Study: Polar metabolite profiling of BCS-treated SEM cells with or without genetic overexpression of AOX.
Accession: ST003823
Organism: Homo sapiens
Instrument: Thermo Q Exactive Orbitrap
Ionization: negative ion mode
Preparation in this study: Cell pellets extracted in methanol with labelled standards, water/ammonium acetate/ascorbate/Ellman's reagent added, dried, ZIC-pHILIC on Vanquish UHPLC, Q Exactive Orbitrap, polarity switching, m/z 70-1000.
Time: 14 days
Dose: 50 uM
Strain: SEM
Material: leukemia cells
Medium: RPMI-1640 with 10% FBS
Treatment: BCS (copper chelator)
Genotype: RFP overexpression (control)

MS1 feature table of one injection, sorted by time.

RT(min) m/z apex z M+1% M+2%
17.95 540.819 6.1e4 - - -
17.96 256.927 1.2e6 - - -
17.96 482.871 1.2e6 - - -
17.96 877.713 1.2e6 - - -
17.96 758.758 1.2e6 1 37 -
17.96 362.891 9.4e5 - - -
17.96 802.740 9.1e5 - - -
17.96 526.828 7.6e5 - - -
17.96 739.261 6.8e5 2 52 -
17.96 950.692 6.3e5 - - -
17.96 666.282 6.1e5 2 57 -
17.96 719.265 6.0e5 - - -
17.96 402.884 5.9e5 - - -
17.96 970.688 5.7e5 - - -
17.96 772.250 5.5e5 2 80 -
17.96 633.297 5.4e5 2 56 -
17.96 686.280 5.3e5 2 61 -
17.96 792.245 4.8e5 2 65 -
17.96 588.836 4.4e5 - - -
17.96 825.230 4.3e5 - - -
17.96 895.373 3.9e5 - - -
17.96 99.006 3.5e5 - - -
17.96 825.062 3.4e5 - - -
17.96 79.865 2.7e5 - - -
17.96 790.077 2.3e5 - - -
17.96 696.774 2.2e5 - - -
17.96 237.932 2.1e5 - - -
17.96 182.923 1.8e5 - - -
17.96 752.759 1.7e5 - - -
17.96 168.962 1.7e5 - - -
17.96 628.830 1.6e5 - - -
17.96 100.001 1.4e5 - - -
17.96 230.947 1.4e5 - - -
17.96 284.958 1.3e5 - - -
17.96 136.983 1.3e5 - - -
17.96 257.922 1.3e5 - - -
17.96 138.999 1.3e5 - - -
17.96 311.938 1.3e5 - - -
17.96 394.852 1.3e5 - - -
17.96 87.974 1.1e5 - - -
17.96 400.658 1.1e5 - - -
17.96 70.313 1.1e5 - - -
17.96 359.891 1.0e5 - - -
17.96 374.889 9.4e4 - - -
17.96 315.402 9.4e4 - - -
17.96 73.727 8.7e4 - - -
17.96 93.861 8.7e4 - - -
17.96 272.946 8.3e4 - - -
17.96 614.304 8.0e4 - - -
17.96 600.817 7.5e4 - - -
17.96 694.758 7.1e4 - - -
17.98 401.370 1.2e6 - - -
17.98 507.835 8.3e5 1 46 -
17.98 522.863 6.0e5 1 12 -
17.98 244.963 2.2e5 - - -
17.98 228.955 1.5e5 - - -
17.98 646.791 1.5e5 - - -
17.98 228.951 1.2e5 - - -
17.98 699.776 1.1e5 - - -
17.98 697.109 8.5e4 - - -
17.98 590.815 6.1e4 - - -
17.98 453.850 1.2e6 1 10 -
17.98 908.711 9.3e5 - - -
17.98 296.908 8.4e5 1 17 -
17.98 864.723 7.3e5 1 31 -
17.98 164.964 7.1e5 - - -
17.98 873.383 6.7e5 - - -
17.98 442.865 6.2e5 - - -
17.98 838.062 5.9e5 - - -
17.98 228.920 5.6e5 - - -
17.98 767.418 5.4e5 - - -
17.98 983.677 4.9e5 - - -
17.98 269.958 4.6e5 - - -
17.98 91.639 4.2e5 - - -
17.98 845.229 3.2e5 2 90 -
17.98 124.972 2.9e5 - - -
17.98 878.214 2.9e5 - - -
17.98 944.027 2.8e5 - - -
17.98 673.799 2.7e5 - - -
17.98 779.763 2.4e5 - - -
17.98 228.947 2.1e5 - - -
17.98 812.748 2.0e5 - - -
17.98 248.895 1.9e5 - - -
17.98 103.413 1.8e5 - - -
17.98 271.945 1.6e5 - - -
17.98 767.749 1.6e5 3 80 -
17.98 218.968 1.5e5 - - -
17.98 91.638 1.4e5 - - -
17.98 73.978 1.4e5 - - -
17.98 228.843 1.2e5 - - -
17.98 293.919 1.1e5 - - -
17.98 608.790 8.6e4 - - -
18.00 368.384 1.1e6 2 63 -
18.00 228.908 1.6e5 - - -
18.00 684.111 9.3e4 - - -
18.00 667.285 8.4e4 - - -
18.01 202.953 1.3e6 - - -
18.01 80.012 1.3e6 - - -
18.01 441.864 1.2e6 - - -
18.01 613.802 9.7e5 1 45 -
18.01 272.921 9.4e5 - - -
18.01 228.943 4.9e5 - - -
18.01 613.301 4.6e5 - - -
18.01 228.941 3.5e5 - - -
18.01 560.818 3.1e5 - - -
18.01 294.919 3.1e5 - - -
18.01 270.929 2.2e5 - - -
18.01 966.016 2.1e5 - - -
18.01 683.778 1.7e5 - - -
18.01 574.821 1.5e5 - - -
18.01 100.219 9.8e4 - - -
18.01 909.037 9.5e4 - - -
18.01 127.002 8.8e4 - - -
18.01 417.861 7.2e4 - - -
18.01 324.932 6.3e4 - - -
18.03 309.951 3.7e5 - - -
18.03 269.928 2.8e5 - - -
18.03 580.313 1.8e5 - - -
18.03 694.804 1.0e5 - - -
18.03 164.978 8.0e5 - - -
18.03 163.963 6.7e5 - - -
18.03 176.976 2.3e5 - - -
18.03 931.194 2.3e5 - - -
18.03 789.742 2.0e5 - - -
18.03 354.860 1.5e5 - - -
18.03 454.351 1.4e5 2 86 -
18.03 84.991 1.3e5 - - -
18.03 527.329 1.3e5 - - -
18.03 315.902 8.8e4 - - -
18.03 85.752 8.7e4 - - -
18.03 115.003 8.6e4 - - -
18.03 74.962 8.1e4 - - -
18.03 456.894 7.5e4 - - -
18.03 390.923 7.2e4 - - -
18.03 338.930 6.6e4 - - -
18.05 343.897 2.5e5 - - -
18.05 654.792 2.0e5 - - -
18.05 228.913 1.2e5 - - -
18.06 96.988 1.1e6 - - -
18.06 190.943 4.7e5 - - -
18.06 683.443 3.5e5 - - -
18.06 400.895 2.7e5 - - -
18.06 182.989 2.2e5 - - -
18.06 163.015 2.0e5 - - -
18.06 229.022 1.9e5 - - -
18.06 860.385 1.8e5 - - -
18.06 388.887 1.4e5 - - -
18.06 951.694 1.2e5 - - -
18.06 191.950 9.0e4 - - -
18.06 399.884 8.1e4 - - -
18.06 93.001 7.2e4 - - -
18.06 392.938 6.1e4 - - -
18.08 648.120 8.1e4 - - -
18.08 156.955 2.2e5 - - -
18.08 188.948 2.1e5 - - -
18.08 162.904 1.9e5 - - -
18.08 909.715 1.5e5 - - -
18.08 483.874 1.2e5 - - -
18.08 403.878 1.2e5 - - -
18.08 122.931 1.0e5 - - -
18.08 229.027 9.7e4 - - -
18.08 641.778 9.4e4 - - -
18.08 402.372 9.0e4 - - -
18.08 400.654 8.4e4 - - -
18.08 76.200 8.1e4 - - -
18.08 384.875 8.0e4 - - -
18.08 286.974 5.8e4 - - -
18.11 732.094 4.4e5 - - -
18.11 408.884 2.6e5 - - -
18.11 372.894 1.5e5 - - -
18.11 697.109 8.3e4 - - -
18.13 123.971 3.6e5 - - -
18.13 162.950 1.3e5 - - -
18.13 838.396 1.1e5 - - -
18.13 478.857 9.6e4 - - -
18.13 600.817 5.9e4 - - -
18.15 162.906 1.2e5 - - -
18.15 71.013 1.1e5 - - -
18.15 873.717 1.1e5 - - -
18.18 102.990 9.6e4 - - -
18.18 220.147 9.1e4 - - -
18.18 136.983 8.2e4 - - -
18.18 540.819 6.0e4 - - -
18.20 412.886 6.9e4 - - -
18.23 122.972 1.5e5 - - -
18.25 162.968 2.5e5 - - -
18.25 162.953 2.0e5 - - -
18.25 200.957 1.0e5 - - -
18.25 156.943 5.7e4 - - -
18.28 567.802 7.9e4 1 29 -
18.30 408.855 3.4e5 1 10 -
18.30 693.766 1.4e5 - - -
18.30 779.734 1.1e5 - - -
18.30 885.697 1.0e5 - - -
18.30 852.715 8.1e4 - - -
18.30 794.733 7.4e4 - - -
18.30 117.929 6.5e4 - - -
18.30 668.765 6.2e4 - - -
18.32 355.873 2.5e5 - - -
18.32 375.869 1.7e5 - - -
